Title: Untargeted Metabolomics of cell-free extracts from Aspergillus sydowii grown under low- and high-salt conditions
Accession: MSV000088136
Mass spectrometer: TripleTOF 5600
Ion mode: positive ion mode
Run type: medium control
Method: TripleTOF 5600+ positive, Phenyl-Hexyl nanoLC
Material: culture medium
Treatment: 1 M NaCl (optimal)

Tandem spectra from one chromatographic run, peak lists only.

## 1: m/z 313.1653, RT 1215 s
mz=109.1020 int=23
mz=121.1028 int=38
mz=123.1184 int=78
mz=125.0967 int=42
mz=135.1181 int=39
mz=137.0991 int=25
mz=139.1129 int=181
mz=147.1159 int=29
mz=149.1304 int=23
mz=151.1115 int=31
mz=155.1068 int=39
mz=161.1328 int=27
mz=165.1293 int=23
mz=171.1001 int=58
mz=173.1330 int=23
mz=181.1221 int=35
mz=217.2007 int=22
mz=231.2120 int=37
mz=241.1951 int=43
mz=249.2225 int=108
mz=259.2061 int=80
mz=277.2183 int=893
mz=295.2287 int=999

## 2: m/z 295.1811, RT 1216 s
mz=135.1172 int=21
mz=139.1113 int=160
mz=147.1177 int=24
mz=149.1344 int=21
mz=151.1130 int=21
mz=161.1305 int=21
mz=165.1283 int=29
mz=171.1050 int=35
mz=181.1235 int=23
mz=231.2117 int=31
mz=241.1941 int=45
mz=249.0544 int=23
mz=249.2229 int=85
mz=259.2033 int=61
mz=277.2172 int=999
mz=295.1799 int=154

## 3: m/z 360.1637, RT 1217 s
mz=55.0232 int=33
mz=56.0516 int=25
mz=83.0470 int=101
mz=83.0895 int=20
mz=84.0487 int=26
mz=86.0583 int=62
mz=109.0995 int=46
mz=112.0734 int=35
mz=113.0587 int=999
mz=114.0521 int=71
mz=115.0378 int=167
mz=122.1136 int=68
mz=123.1153 int=380
mz=123.1265 int=74
mz=125.1008 int=87
mz=139.1148 int=66
mz=141.0911 int=592
mz=152.1082 int=55
mz=159.0371 int=21
mz=213.1120 int=65
mz=220.0438 int=140
mz=343.1884 int=62

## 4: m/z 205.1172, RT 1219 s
mz=61.0318 int=56
mz=105.0352 int=52
mz=116.0378 int=54
mz=125.0426 int=204
mz=134.0508 int=264
mz=137.0674 int=39
mz=140.0500 int=50
mz=140.9941 int=60
mz=141.9540 int=50
mz=143.0551 int=55
mz=145.0969 int=51
mz=147.0556 int=46
mz=149.0241 int=681
mz=149.1336 int=77
mz=158.9695 int=154
mz=159.0040 int=42
mz=159.1499 int=42
mz=159.9842 int=59
mz=161.0592 int=118
mz=167.0906 int=352
mz=176.0957 int=666
mz=185.0995 int=243
mz=187.0529 int=52
mz=187.0812 int=58
mz=187.1110 int=52
mz=187.1435 int=116
mz=196.1087 int=83
mz=205.1189 int=999

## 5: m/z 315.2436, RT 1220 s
mz=57.0724 int=28
mz=109.1041 int=22
mz=111.0818 int=28
mz=131.0822 int=30
mz=135.1171 int=31
mz=139.1119 int=224
mz=140.1193 int=187
mz=141.0860 int=28
mz=141.1200 int=135
mz=159.1295 int=53
mz=163.1443 int=27
mz=165.1244 int=48
mz=167.1296 int=21
mz=181.1223 int=36
mz=182.1281 int=29
mz=207.0193 int=23
mz=233.2189 int=48
mz=243.1977 int=54
mz=249.2180 int=42
mz=251.2120 int=25
mz=251.2265 int=50
mz=261.2144 int=73
mz=277.2167 int=149
mz=279.2249 int=999
mz=295.2157 int=59
mz=295.2411 int=73
mz=297.2319 int=692
mz=297.2673 int=36

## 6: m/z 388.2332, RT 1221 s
mz=139.1208 int=35
mz=166.0934 int=39
mz=255.1597 int=264
mz=266.9940 int=294
mz=277.2264 int=183
mz=300.2863 int=69
mz=355.0740 int=999
mz=356.0525 int=75
mz=371.1012 int=212

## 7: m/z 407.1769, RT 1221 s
mz=198.0314 int=412
mz=207.1015 int=94
mz=227.0251 int=49
mz=227.0400 int=148
mz=239.0844 int=101
mz=255.0391 int=156
mz=268.0563 int=214
mz=296.0644 int=505
mz=296.1073 int=253
mz=308.1954 int=115
mz=338.1551 int=360
mz=348.1433 int=974
mz=366.1552 int=999
mz=366.1820 int=187
mz=371.1532 int=377
mz=384.1779 int=256

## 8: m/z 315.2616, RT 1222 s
mz=57.0726 int=45
mz=135.1193 int=23
mz=139.1122 int=187
mz=140.1156 int=168
mz=141.1197 int=141
mz=153.1205 int=21
mz=161.1326 int=21
mz=163.1454 int=20
mz=181.1211 int=24
mz=183.1326 int=24
mz=223.0629 int=23
mz=233.2210 int=37
mz=241.1976 int=20
mz=243.2092 int=41
mz=251.2285 int=53
mz=259.2089 int=29
mz=261.2157 int=96
mz=277.2179 int=164
mz=279.2251 int=999
mz=295.2287 int=89
mz=297.2348 int=898

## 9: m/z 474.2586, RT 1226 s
mz=60.0585 int=999
mz=123.1152 int=55
mz=351.1766 int=62
mz=392.1574 int=33
mz=456.2835 int=177

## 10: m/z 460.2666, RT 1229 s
mz=60.0580 int=28
mz=119.0869 int=999
mz=133.0603 int=83
mz=135.0826 int=298
mz=135.0925 int=85
mz=149.0590 int=88
mz=281.1358 int=280
mz=281.1468 int=153
mz=352.1277 int=101
mz=415.2055 int=855
mz=415.2296 int=73
mz=442.3268 int=292
mz=460.2686 int=115

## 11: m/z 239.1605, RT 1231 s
mz=81.0675 int=20
mz=105.0385 int=18
mz=113.0973 int=19
mz=119.0847 int=19
mz=123.0041 int=47
mz=133.0659 int=49
mz=145.0087 int=27
mz=155.0851 int=25
mz=161.0612 int=374
mz=161.1319 int=23
mz=163.0764 int=17
mz=165.0194 int=40
mz=165.0887 int=29
mz=165.1331 int=17
mz=169.1036 int=46
mz=181.0930 int=18
mz=183.0939 int=18
mz=193.0453 int=169
mz=193.1018 int=126
mz=197.0752 int=93
mz=197.0882 int=31
mz=203.1852 int=19
mz=217.1503 int=20
mz=219.1415 int=460
mz=221.0896 int=244
mz=221.1040 int=125
mz=221.1572 int=513
mz=239.1620 int=999

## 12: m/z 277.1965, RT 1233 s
mz=75.0285 int=76
mz=91.0530 int=68
mz=93.0368 int=33
mz=93.0740 int=28
mz=117.0727 int=261
mz=135.0621 int=43
mz=149.0762 int=57
mz=157.1016 int=28
mz=159.1265 int=37
mz=163.1475 int=25
mz=173.0044 int=39
mz=187.0927 int=20
mz=189.1113 int=34
mz=217.1425 int=999
mz=219.1564 int=473
mz=221.1060 int=22
mz=221.1269 int=22

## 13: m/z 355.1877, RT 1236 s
mz=60.0576 int=121
mz=73.0493 int=169
mz=119.0856 int=249
mz=129.0704 int=63
mz=133.0999 int=57
mz=135.0783 int=144
mz=145.1032 int=120
mz=151.1171 int=64
mz=157.1003 int=90
mz=161.0932 int=104
mz=173.0923 int=224
mz=175.1236 int=101
mz=185.1011 int=311
mz=197.1220 int=88
mz=203.1044 int=69
mz=207.1024 int=272
mz=267.0026 int=999
mz=273.1721 int=58
mz=281.0518 int=105
mz=297.2096 int=72
mz=309.0836 int=61
mz=310.1938 int=49
mz=319.1671 int=56
mz=319.2591 int=99
mz=337.1847 int=86
mz=337.2010 int=54
mz=337.2146 int=89
mz=337.2770 int=166

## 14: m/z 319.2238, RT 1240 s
mz=93.0704 int=97
mz=171.1164 int=98
mz=173.0147 int=549
mz=189.1278 int=138
mz=195.0659 int=326
mz=203.1052 int=95
mz=207.1411 int=108
mz=217.1453 int=160
mz=217.1659 int=98
mz=221.1573 int=124
mz=227.0604 int=101
mz=231.0898 int=101
mz=231.1327 int=304
mz=241.1948 int=207
mz=251.1240 int=238
mz=251.1362 int=185
mz=254.8649 int=133
mz=259.1101 int=107
mz=263.1602 int=162
mz=273.0656 int=165
mz=273.1894 int=166
mz=273.2228 int=248
mz=283.1985 int=295
mz=301.1356 int=261
mz=301.1780 int=188
mz=301.2134 int=999
mz=301.2672 int=246
mz=302.1919 int=116

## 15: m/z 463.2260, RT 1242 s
mz=56.0642 int=24
mz=83.0503 int=29
mz=83.0863 int=29
mz=84.0442 int=69
mz=86.0593 int=75
mz=114.0530 int=92
mz=122.1085 int=107
mz=123.1143 int=199
mz=125.0963 int=102
mz=137.0933 int=57
mz=140.1186 int=64
mz=145.0526 int=104
mz=147.0623 int=39
mz=159.0662 int=999
mz=170.1177 int=404
mz=170.1390 int=28
mz=208.0368 int=31
mz=281.0533 int=244
mz=306.0967 int=94
mz=314.1613 int=153
mz=341.0012 int=80
mz=341.0305 int=199
mz=342.0012 int=60
mz=342.0256 int=426
mz=429.1134 int=89
mz=430.0805 int=618
mz=445.3040 int=68
mz=446.1968 int=68

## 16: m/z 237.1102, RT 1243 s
mz=91.0552 int=23
mz=125.0587 int=25
mz=209.1176 int=24
mz=217.1411 int=818
mz=219.1566 int=999
mz=237.1126 int=66

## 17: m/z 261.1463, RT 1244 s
mz=84.9593 int=26
mz=91.0561 int=38
mz=92.0570 int=20
mz=105.0331 int=64
mz=143.0824 int=32
mz=149.0876 int=28
mz=150.0812 int=20
mz=173.0104 int=69
mz=173.0966 int=120
mz=187.1399 int=22
mz=188.1003 int=24
mz=215.1455 int=88
mz=217.1416 int=129
mz=218.1425 int=999
mz=219.1534 int=112
mz=220.1594 int=820
mz=243.1373 int=60
mz=243.1772 int=21
mz=243.2144 int=33

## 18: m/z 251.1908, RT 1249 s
mz=121.0294 int=133
mz=139.0372 int=999
mz=139.0466 int=571
mz=149.0226 int=394
mz=149.0345 int=148
mz=161.1337 int=205
mz=162.1417 int=411
mz=163.0994 int=670
mz=195.0632 int=451
mz=195.0967 int=225
mz=219.1559 int=956
mz=219.1699 int=120
mz=233.1284 int=370
mz=233.1543 int=123
mz=233.1868 int=739

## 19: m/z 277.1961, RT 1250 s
mz=75.0285 int=56
mz=91.0566 int=46
mz=93.0390 int=57
mz=117.0727 int=248
mz=143.0835 int=26
mz=157.0992 int=27
mz=159.1136 int=41
mz=187.0953 int=44
mz=213.1211 int=47
mz=213.1614 int=31
mz=215.1216 int=24
mz=217.1425 int=999
mz=219.1575 int=403
mz=231.1798 int=82
mz=234.1841 int=90
mz=237.1703 int=33
mz=259.1678 int=26
mz=259.1978 int=48

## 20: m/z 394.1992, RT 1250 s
mz=123.1255 int=12
mz=124.1123 int=31
mz=136.0018 int=7
mz=136.0519 int=322
mz=138.1234 int=25
mz=156.1352 int=11
mz=159.0639 int=39
mz=162.0670 int=16
mz=218.1288 int=39
mz=244.0050 int=7
mz=253.2029 int=7
mz=300.1817 int=310
mz=314.1977 int=15
mz=335.1473 int=12
mz=335.1951 int=19
mz=343.0073 int=8
mz=343.0321 int=12
mz=349.2991 int=16
mz=353.1489 int=8
mz=377.2192 int=8
mz=377.2677 int=109
mz=394.2005 int=999

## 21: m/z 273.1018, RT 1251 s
mz=105.0332 int=14
mz=135.1168 int=16
mz=143.9603 int=14
mz=144.9870 int=25
mz=147.1160 int=17
mz=157.1067 int=17
mz=159.1171 int=15
mz=161.1294 int=29
mz=167.0560 int=42
mz=167.1408 int=16
mz=171.1116 int=24
mz=172.1221 int=22
mz=173.1376 int=17
mz=185.0663 int=16
mz=190.9858 int=14
mz=195.0500 int=32
mz=200.8668 int=16
mz=213.1539 int=18
mz=215.0752 int=13
mz=215.1810 int=28
mz=217.1607 int=13
mz=227.1424 int=18
mz=227.1595 int=18
mz=227.1926 int=23
mz=245.1786 int=13
mz=255.1779 int=21
mz=255.2053 int=276
mz=273.1049 int=999

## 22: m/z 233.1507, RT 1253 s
mz=75.0518 int=17
mz=91.0604 int=23
mz=105.0333 int=81
mz=105.0725 int=15
mz=113.0961 int=31
mz=113.9642 int=21
mz=116.9537 int=21
mz=128.9510 int=101
mz=133.0693 int=17
mz=140.9858 int=85
mz=141.9630 int=60
mz=143.0029 int=17
mz=143.0112 int=29
mz=146.9683 int=17
mz=155.1038 int=54
mz=157.9642 int=18
mz=159.0807 int=24
mz=175.1459 int=13
mz=186.9963 int=118
mz=187.0322 int=59
mz=187.1365 int=20
mz=187.1449 int=13
mz=191.9943 int=30
mz=192.0122 int=20
mz=197.1348 int=20
mz=215.1458 int=190
mz=215.1756 int=21
mz=233.1528 int=999

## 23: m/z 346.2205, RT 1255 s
mz=55.0181 int=36
mz=113.0606 int=999
mz=141.0933 int=892
mz=329.1908 int=35

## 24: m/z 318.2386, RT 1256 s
mz=133.0683 int=52
mz=254.1950 int=465
mz=272.1861 int=148
mz=272.2089 int=222
mz=283.1848 int=113
mz=300.2119 int=39
mz=318.2351 int=999

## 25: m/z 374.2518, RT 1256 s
mz=73.0476 int=48
mz=74.0510 int=37
mz=113.0612 int=40
mz=150.0516 int=25
mz=268.0007 int=187
mz=268.9994 int=204
mz=269.9977 int=358
mz=270.0291 int=25
mz=271.9777 int=25
mz=283.0543 int=26
mz=288.0130 int=26
mz=331.1506 int=28
mz=354.1968 int=38
mz=356.0806 int=48
mz=357.0821 int=105
mz=358.0697 int=999

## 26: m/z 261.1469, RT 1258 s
mz=91.0526 int=30
mz=105.0332 int=100
mz=145.0653 int=115
mz=157.0327 int=24
mz=173.0180 int=24
mz=178.9584 int=26
mz=188.1006 int=21
mz=215.1427 int=24
mz=217.1433 int=125
mz=218.1436 int=999
mz=219.1569 int=83
mz=220.1587 int=763
mz=231.1806 int=23
mz=243.0723 int=27
mz=243.1360 int=62
mz=243.2032 int=27

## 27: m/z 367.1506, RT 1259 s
mz=133.0657 int=300
mz=147.1094 int=354
mz=149.1348 int=238
mz=195.1237 int=181
mz=197.1416 int=182
mz=202.1114 int=369
mz=219.1704 int=192
mz=243.1813 int=202
mz=255.1549 int=467
mz=279.0842 int=271
mz=295.1863 int=279
mz=299.1539 int=674
mz=309.1927 int=999
mz=311.1514 int=286
mz=311.1672 int=258
mz=311.1823 int=372
mz=321.0907 int=291
mz=321.1873 int=611
mz=326.1093 int=352
mz=326.1298 int=176
mz=331.1916 int=591
mz=331.2379 int=177
mz=331.2751 int=414
mz=349.1895 int=303
mz=349.2322 int=576
mz=349.2476 int=182
mz=349.2668 int=182
mz=350.2917 int=395

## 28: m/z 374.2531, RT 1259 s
mz=73.0477 int=25
mz=113.0559 int=35
mz=164.1004 int=42
mz=267.0053 int=41
mz=268.0137 int=41
mz=269.0057 int=173
mz=269.9893 int=99
mz=270.0141 int=105
mz=282.0452 int=28
mz=284.0391 int=70
mz=328.1394 int=75
mz=328.1675 int=30
mz=328.2481 int=45
mz=338.2057 int=30
mz=356.0645 int=47
mz=358.0695 int=999

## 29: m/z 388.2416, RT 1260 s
mz=60.0588 int=160
mz=73.0502 int=61
mz=129.0613 int=35
mz=167.1088 int=40
mz=200.0104 int=22
mz=266.9889 int=89
mz=267.0002 int=201
mz=286.1485 int=39
mz=299.1519 int=40
mz=299.1702 int=27
mz=300.1666 int=67
mz=330.2077 int=28
mz=342.2419 int=100
mz=347.1401 int=58
mz=347.2019 int=43
mz=355.0751 int=999
mz=371.0958 int=120
mz=371.1069 int=242
mz=371.1448 int=60
mz=388.2405 int=497

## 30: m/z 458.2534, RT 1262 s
mz=60.0575 int=54
mz=117.0735 int=25
mz=119.0837 int=971
mz=127.0342 int=105
mz=133.1059 int=54
mz=135.0775 int=163
mz=215.1133 int=103
mz=235.1405 int=36
mz=279.1255 int=684
mz=326.1188 int=85
mz=335.1501 int=43
mz=395.1674 int=140
mz=395.1919 int=140
mz=413.1959 int=999

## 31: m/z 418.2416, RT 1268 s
mz=55.0211 int=31
mz=113.0603 int=370
mz=119.0879 int=25
mz=135.0744 int=88
mz=141.0906 int=999
mz=185.0781 int=88
mz=185.0907 int=98
mz=199.1246 int=43
mz=213.0999 int=66
mz=213.1159 int=77
mz=257.1739 int=85
mz=281.1348 int=38
mz=292.1978 int=52
mz=372.1693 int=58
mz=401.1977 int=152
mz=418.2467 int=93

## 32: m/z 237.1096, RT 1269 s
mz=91.0549 int=25
mz=217.1411 int=819
mz=219.1568 int=999
mz=237.1131 int=34

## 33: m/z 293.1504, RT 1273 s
mz=123.1154 int=21
mz=147.1189 int=25
mz=149.0237 int=29
mz=149.0943 int=23
mz=163.1131 int=22
mz=173.1283 int=23
mz=177.1273 int=25
mz=181.0510 int=79
mz=191.1055 int=127
mz=195.1047 int=32
mz=205.1253 int=26
mz=209.1183 int=226
mz=217.1396 int=27
mz=219.1007 int=112
mz=219.1557 int=72
mz=224.0801 int=33
mz=230.1629 int=28
mz=235.0251 int=32
mz=235.1689 int=40
mz=237.1120 int=999
mz=247.2038 int=41
mz=250.1398 int=22
mz=257.1898 int=63
mz=265.0612 int=24
mz=275.1385 int=35
mz=275.1705 int=28
mz=275.2014 int=343
mz=276.1688 int=84

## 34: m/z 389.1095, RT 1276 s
mz=149.0434 int=236
mz=190.9961 int=68
mz=207.0310 int=279
mz=223.0619 int=999
mz=225.0346 int=40
mz=225.0503 int=30
mz=267.0009 int=22
mz=267.9965 int=29
mz=281.0526 int=812
mz=297.0835 int=58
mz=299.0704 int=31
mz=301.1503 int=31
mz=355.0673 int=181
mz=355.0912 int=25
mz=356.0609 int=67

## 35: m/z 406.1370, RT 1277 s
mz=149.0444 int=283
mz=167.0543 int=50
mz=168.1027 int=72
mz=185.0981 int=31
mz=186.1087 int=73
mz=186.1207 int=24
mz=190.9993 int=28
mz=207.0312 int=268
mz=207.0489 int=52
mz=223.0634 int=999
mz=225.0428 int=30
mz=267.0043 int=51
mz=281.0524 int=632
mz=297.0812 int=310
mz=332.1861 int=55
mz=355.0669 int=175
mz=355.0921 int=32
mz=371.0960 int=30
mz=371.1165 int=22
mz=388.2460 int=334

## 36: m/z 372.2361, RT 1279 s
mz=73.0486 int=54
mz=123.1180 int=41
mz=138.1287 int=36
mz=266.9979 int=168
mz=268.0013 int=474
mz=269.9787 int=31
mz=282.0539 int=41
mz=286.0103 int=24
mz=356.0715 int=999
mz=372.2365 int=56

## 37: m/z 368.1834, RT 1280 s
mz=60.0637 int=51
mz=193.0696 int=61
mz=202.1073 int=52
mz=250.9770 int=104
mz=270.2813 int=60
mz=273.2246 int=72
mz=277.0902 int=999
mz=285.0939 int=49
mz=305.1522 int=51
mz=305.2434 int=64
mz=307.0484 int=121
mz=309.1450 int=77
mz=310.1981 int=64
mz=312.1508 int=77
mz=320.0405 int=52
mz=322.0598 int=98
mz=322.0760 int=196
mz=323.1317 int=124
mz=323.2160 int=752
mz=323.2565 int=65
mz=327.0369 int=53
mz=327.0777 int=66
mz=327.1226 int=165
mz=327.1631 int=204
mz=327.1843 int=39
mz=350.2865 int=54
mz=351.2483 int=68
mz=351.2865 int=41

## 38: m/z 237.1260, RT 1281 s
mz=91.0553 int=26
mz=217.1413 int=846
mz=219.1570 int=999
mz=237.1281 int=48

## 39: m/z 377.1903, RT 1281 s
mz=74.0602 int=23
mz=118.0865 int=96
mz=124.1120 int=120
mz=161.9802 int=27
mz=163.0690 int=142
mz=177.0783 int=29
mz=184.1323 int=999
mz=185.1598 int=22
mz=216.0676 int=32
mz=235.1505 int=33
mz=256.1555 int=225
mz=277.0742 int=27
mz=286.1567 int=23
mz=316.1731 int=788
mz=321.0775 int=29
mz=321.0952 int=114
mz=331.1975 int=29
mz=336.1280 int=40
mz=341.2281 int=40
mz=359.2485 int=82
mz=360.1944 int=20
mz=361.0960 int=31
mz=377.1885 int=808

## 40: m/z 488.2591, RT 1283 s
mz=119.0848 int=999
mz=133.0639 int=50
mz=135.0896 int=63
mz=156.1355 int=67
mz=175.0612 int=85
mz=231.1696 int=65
mz=250.1875 int=51
mz=309.1407 int=142
mz=337.1374 int=59
mz=441.8326 int=91
mz=443.1852 int=57
mz=443.2073 int=941
mz=443.2293 int=340
mz=447.1017 int=68
mz=470.2743 int=210

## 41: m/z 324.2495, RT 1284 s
mz=149.0248 int=49
mz=153.0901 int=198
mz=190.0752 int=110
mz=194.0689 int=167
mz=205.0947 int=515
mz=235.1632 int=184
mz=236.1526 int=368
mz=236.1795 int=338
mz=278.0912 int=999
mz=289.1571 int=68
mz=306.1539 int=769
mz=306.2546 int=489
mz=307.1743 int=525
mz=307.2139 int=140
mz=324.2528 int=396

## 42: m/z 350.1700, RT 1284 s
mz=123.1163 int=29
mz=124.1122 int=87
mz=136.0525 int=582
mz=162.0681 int=26
mz=218.1291 int=29
mz=255.1583 int=19
mz=256.1548 int=152
mz=286.1741 int=19
mz=350.1743 int=999

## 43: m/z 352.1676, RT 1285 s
mz=123.1195 int=41
mz=124.1114 int=91
mz=136.0514 int=49
mz=138.0498 int=626
mz=164.0694 int=27
mz=220.1236 int=37
mz=256.1569 int=122
mz=352.1711 int=999

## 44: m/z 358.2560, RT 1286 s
mz=126.1280 int=180
mz=149.1040 int=9
mz=168.1714 int=175
mz=182.1878 int=142
mz=183.1930 int=10
mz=184.2089 int=10
mz=200.2025 int=121
mz=200.2244 int=7
mz=202.1014 int=14
mz=269.9967 int=12
mz=317.1082 int=41
mz=323.2123 int=13
mz=358.2585 int=999

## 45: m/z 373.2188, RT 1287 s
mz=73.0483 int=53
mz=121.0126 int=76
mz=203.0924 int=319
mz=219.0876 int=50
mz=252.9731 int=21
mz=267.0010 int=121
mz=268.0036 int=82
mz=268.9959 int=376
mz=283.0477 int=23
mz=285.1697 int=961
mz=287.0145 int=26
mz=327.1953 int=21
mz=355.0565 int=38
mz=357.0648 int=999

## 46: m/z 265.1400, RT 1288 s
mz=91.0553 int=27
mz=119.0861 int=21
mz=135.0617 int=21
mz=149.0238 int=185
mz=191.0719 int=22
mz=217.1416 int=999
mz=219.1568 int=858
mz=237.1674 int=28
mz=245.1730 int=238
mz=247.1892 int=164

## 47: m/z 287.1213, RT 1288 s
mz=111.1150 int=175
mz=122.0106 int=41
mz=122.9913 int=61
mz=123.0105 int=384
mz=133.0975 int=28
mz=137.0052 int=29
mz=139.0074 int=90
mz=143.0822 int=29
mz=177.1293 int=41
mz=199.1122 int=43
mz=199.1640 int=60
mz=199.2008 int=69
mz=203.0956 int=35
mz=204.0893 int=210
mz=205.0911 int=999
mz=217.1528 int=68
mz=221.0659 int=86
mz=221.0919 int=91
mz=227.1375 int=92
mz=231.1397 int=46
mz=231.1783 int=47
mz=245.1486 int=38
mz=251.1769 int=112
mz=252.2047 int=58
mz=259.2401 int=39
mz=269.1891 int=30
mz=269.2172 int=75
mz=269.2366 int=40

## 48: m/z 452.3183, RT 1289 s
mz=89.0646 int=88
mz=101.0987 int=156
mz=145.1203 int=315
mz=145.1318 int=122
mz=155.0673 int=343
mz=157.0850 int=39
mz=163.1317 int=741
mz=173.0809 int=132
mz=199.0913 int=85
mz=217.1041 int=396
mz=217.1196 int=89
mz=255.1425 int=64
mz=255.1678 int=496
mz=261.1369 int=162
mz=273.1710 int=205
mz=317.1914 int=999
mz=317.2095 int=633
mz=411.0922 int=122
mz=435.3057 int=293

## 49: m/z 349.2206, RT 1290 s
mz=99.0447 int=177
mz=100.0492 int=65
mz=121.0142 int=20
mz=121.0664 int=21
mz=193.0838 int=69
mz=194.0894 int=80
mz=203.0930 int=98
mz=237.1135 int=100
mz=238.1159 int=191
mz=285.1689 int=999
mz=303.1801 int=70
mz=313.1966 int=27
mz=332.1569 int=300

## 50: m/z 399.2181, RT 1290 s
mz=57.0729 int=38
mz=83.0869 int=33
mz=101.0965 int=129
mz=143.0098 int=62
mz=199.0730 int=979
mz=225.0907 int=27
mz=243.0994 int=38
mz=299.1627 int=999

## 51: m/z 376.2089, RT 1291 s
mz=317.1634 int=247
mz=321.1185 int=996
mz=321.1419 int=498
mz=323.0029 int=999
mz=323.0225 int=387
mz=353.1587 int=261
mz=360.0564 int=264
